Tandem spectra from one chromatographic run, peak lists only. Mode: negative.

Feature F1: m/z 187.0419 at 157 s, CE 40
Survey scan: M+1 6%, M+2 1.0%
# ProductMz | height
187.0420 | 1000
115.0208 | 796
71.0139 | 39
114.0243 | 9

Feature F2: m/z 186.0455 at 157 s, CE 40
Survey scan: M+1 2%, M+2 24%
# ProductMz | height
186.0455 | 1000
114.0244 | 893
71.0138 | 48
115.0205 | 41

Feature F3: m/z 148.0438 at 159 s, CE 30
# ProductMz | height
129.9296 | 1000

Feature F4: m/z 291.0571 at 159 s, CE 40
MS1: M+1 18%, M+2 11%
# ProductMz | height
201.0255 | 1000
129.0045 | 508
203.0869 | 363
199.0098 | 357
202.0788 | 325
201.0713 | 158
184.9945 | 65
291.0597 | 52
114.9892 | 38
126.9890 | 33
219.0361 | 23
116.9288 | 18
183.0171 | 10

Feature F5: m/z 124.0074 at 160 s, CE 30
# ProductMz | height
124.0074 | 1000
79.9578 | 393

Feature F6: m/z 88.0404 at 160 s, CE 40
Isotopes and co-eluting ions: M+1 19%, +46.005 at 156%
# ProductMz | height
88.0403 | 1000
71.0138 | 126
63.0766 | 65
77.0044 | 57

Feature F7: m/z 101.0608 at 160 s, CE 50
# ProductMz | height
101.0611 | 1000
57.0345 | 374

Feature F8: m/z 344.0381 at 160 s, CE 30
# ProductMz | height
203.0869 | 1000
202.0788 | 867
201.0712 | 329
202.0275 | 99
201.0251 | 67
284.0183 | 37
172.0178 | 37
329.9491 | 37
59.0144 | 37
258.1391 | 33
134.0744 | 32

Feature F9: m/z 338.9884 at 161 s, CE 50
# ProductMz | height
202.0788 | 1000
203.0869 | 900
201.0715 | 282
170.0245 | 45
60.0311 | 35

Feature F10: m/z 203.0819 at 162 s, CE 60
# ProductMz | height
59.0139 | 1000
201.0715 | 121
131.0023 | 39
159.0344 | 35
60.0173 | 32
61.0182 | 31
201.0260 | 20
146.1235 | 17

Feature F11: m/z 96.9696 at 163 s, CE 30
# ProductMz | height
78.9591 | 1000
96.9697 | 625

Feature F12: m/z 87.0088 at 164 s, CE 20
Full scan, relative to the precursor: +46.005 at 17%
# ProductMz | height
87.0087 | 1000
87.0454 | 153

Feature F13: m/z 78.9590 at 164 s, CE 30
# ProductMz | height
78.9190 | 1000
79.0177 | 494
78.9591 | 87

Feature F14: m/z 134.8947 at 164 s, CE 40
# ProductMz | height
134.8948 | 1000
66.0098 | 77
108.0316 | 50
99.9260 | 47
93.0207 | 41
92.0255 | 10

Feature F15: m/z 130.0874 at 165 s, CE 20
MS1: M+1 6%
# ProductMz | height
130.0875 | 1000
77.8783 | 7

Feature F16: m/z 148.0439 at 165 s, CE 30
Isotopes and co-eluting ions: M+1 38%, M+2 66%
# ProductMz | height
61.9886 | 1000
62.9856 | 983
63.0761 | 505

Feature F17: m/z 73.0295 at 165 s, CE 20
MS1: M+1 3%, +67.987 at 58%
# ProductMz | height
65.3674 | 1000

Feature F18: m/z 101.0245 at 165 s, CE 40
# ProductMz | height
100.9461 | 1000
101.0610 | 545
100.9336 | 381
101.0246 | 202
100.9263 | 202

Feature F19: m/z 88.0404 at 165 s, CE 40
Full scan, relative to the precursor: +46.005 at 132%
# ProductMz | height
88.0404 | 1000
59.5738 | 65

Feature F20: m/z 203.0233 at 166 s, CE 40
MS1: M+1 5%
# ProductMz | height
59.0139 | 1000
201.0713 | 159
203.0228 | 148
159.0331 | 31
161.0128 | 24
61.0182 | 20
172.9048 | 18
88.0439 | 16

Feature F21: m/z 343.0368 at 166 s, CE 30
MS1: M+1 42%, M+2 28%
# ProductMz | height
203.0868 | 1000
202.0788 | 975
201.0717 | 314
202.0269 | 75
201.0258 | 68
68.9491 | 39
242.9778 | 39
154.9163 | 38
181.7897 | 38
101.0031 | 36
206.8236 | 36

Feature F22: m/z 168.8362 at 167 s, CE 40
# ProductMz | height
168.8362 | 1000
94.9103 | 79
124.9212 | 70

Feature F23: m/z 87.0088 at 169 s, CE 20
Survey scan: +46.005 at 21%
# ProductMz | height
87.0088 | 1000
66.1075 | 152

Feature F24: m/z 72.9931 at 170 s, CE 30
# ProductMz | height
73.0295 | 1000
72.9931 | 95

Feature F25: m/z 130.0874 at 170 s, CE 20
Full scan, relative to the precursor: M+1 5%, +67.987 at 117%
# ProductMz | height
130.0874 | 1000
58.0381 | 14

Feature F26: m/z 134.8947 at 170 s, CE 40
# ProductMz | height
134.8948 | 1000
66.0098 | 64
99.9259 | 42
108.0316 | 33
93.0204 | 26
92.0255 | 10
99.9333 | 6

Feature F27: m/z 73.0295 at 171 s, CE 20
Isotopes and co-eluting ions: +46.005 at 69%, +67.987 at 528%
# ProductMz | height
52.6395 | 1000

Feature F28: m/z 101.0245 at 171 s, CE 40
# ProductMz | height
56.5495 | 1000

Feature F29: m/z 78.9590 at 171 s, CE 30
# ProductMz | height
78.9593 | 1000
68.3429 | 343
63.9628 | 334
76.4986 | 287
74.7063 | 275
58.5585 | 264

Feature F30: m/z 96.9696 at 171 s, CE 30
# ProductMz | height
78.9593 | 1000
96.9694 | 826

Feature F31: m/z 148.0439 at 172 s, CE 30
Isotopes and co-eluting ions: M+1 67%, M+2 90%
# ProductMz | height
61.9885 | 1000
83.4044 | 690
78.8534 | 668
83.7312 | 655
56.5155 | 609

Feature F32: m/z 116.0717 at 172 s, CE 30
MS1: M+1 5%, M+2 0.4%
# ProductMz | height
116.0718 | 1000
116.0499 | 9
115.9210 | 8
116.1055 | 7
116.0931 | 6
116.0443 | 5

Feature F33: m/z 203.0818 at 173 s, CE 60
# ProductMz | height
59.0138 | 1000
201.0715 | 362
102.0500 | 43
197.9218 | 37
81.1078 | 36
140.9885 | 35
192.8029 | 34
92.1300 | 31

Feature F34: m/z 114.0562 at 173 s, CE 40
# ProductMz | height
114.0561 | 1000
101.0128 | 117

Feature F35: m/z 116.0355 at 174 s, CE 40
# ProductMz | height
99.9258 | 1000

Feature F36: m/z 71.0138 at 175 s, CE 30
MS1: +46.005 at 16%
# ProductMz | height
71.0138 | 1000
53.7337 | 96

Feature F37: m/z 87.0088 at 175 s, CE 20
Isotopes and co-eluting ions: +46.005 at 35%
# ProductMz | height
87.0088 | 1000
87.0454 | 143

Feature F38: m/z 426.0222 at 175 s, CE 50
# ProductMz | height
202.0788 | 1000
203.0867 | 989
201.0726 | 296
228.9408 | 49
240.7492 | 47
256.7122 | 43
84.1094 | 40
269.7173 | 38

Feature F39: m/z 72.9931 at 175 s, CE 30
# ProductMz | height
73.0295 | 1000
72.9931 | 58

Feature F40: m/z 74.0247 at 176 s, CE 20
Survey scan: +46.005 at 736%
# ProductMz | height
74.0247 | 1000

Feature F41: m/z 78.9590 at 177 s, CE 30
# ProductMz | height
78.9592 | 1000
59.4574 | 348
66.7205 | 312

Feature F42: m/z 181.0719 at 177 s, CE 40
# ProductMz | height
59.0139 | 1000
145.2280 | 681
58.9515 | 624
147.5711 | 620

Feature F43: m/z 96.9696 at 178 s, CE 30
# ProductMz | height
78.9593 | 1000
65.0921 | 276

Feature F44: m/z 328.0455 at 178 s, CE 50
# ProductMz | height
202.0788 | 1000
203.0869 | 921
201.0712 | 321
134.0473 | 141
78.9594 | 88
203.0208 | 43
167.9729 | 41

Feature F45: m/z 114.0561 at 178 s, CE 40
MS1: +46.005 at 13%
# ProductMz | height
114.0561 | 1000

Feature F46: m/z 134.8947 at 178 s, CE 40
# ProductMz | height
134.8947 | 1000
66.0098 | 78
108.0316 | 50
93.0208 | 45
99.9259 | 41
92.0256 | 15

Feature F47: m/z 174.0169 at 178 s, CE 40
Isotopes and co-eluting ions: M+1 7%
# ProductMz | height
61.9885 | 1000
155.9471 | 826
174.0166 | 254
68.8937 | 168
124.1320 | 164

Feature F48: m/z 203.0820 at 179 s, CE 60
# ProductMz | height
59.0139 | 1000
201.0718 | 372
159.0341 | 51

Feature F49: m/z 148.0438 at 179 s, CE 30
# ProductMz | height
61.9884 | 1000
103.9567 | 983
70.9236 | 834

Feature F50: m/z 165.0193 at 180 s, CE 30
# ProductMz | height
121.0296 | 1000
66.8454 | 580
52.6270 | 442
126.5575 | 437
88.5117 | 397

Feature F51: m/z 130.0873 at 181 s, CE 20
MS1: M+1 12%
# ProductMz | height
130.0875 | 1000
88.0406 | 13

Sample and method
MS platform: Thermo Orbitrap Exploris 120
Run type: pooled QC
Sample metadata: material: Colon; chromatography: HILIC; Premier ZHILIC column (2.1 × 100 mm, 1.7 μm)
Dataset: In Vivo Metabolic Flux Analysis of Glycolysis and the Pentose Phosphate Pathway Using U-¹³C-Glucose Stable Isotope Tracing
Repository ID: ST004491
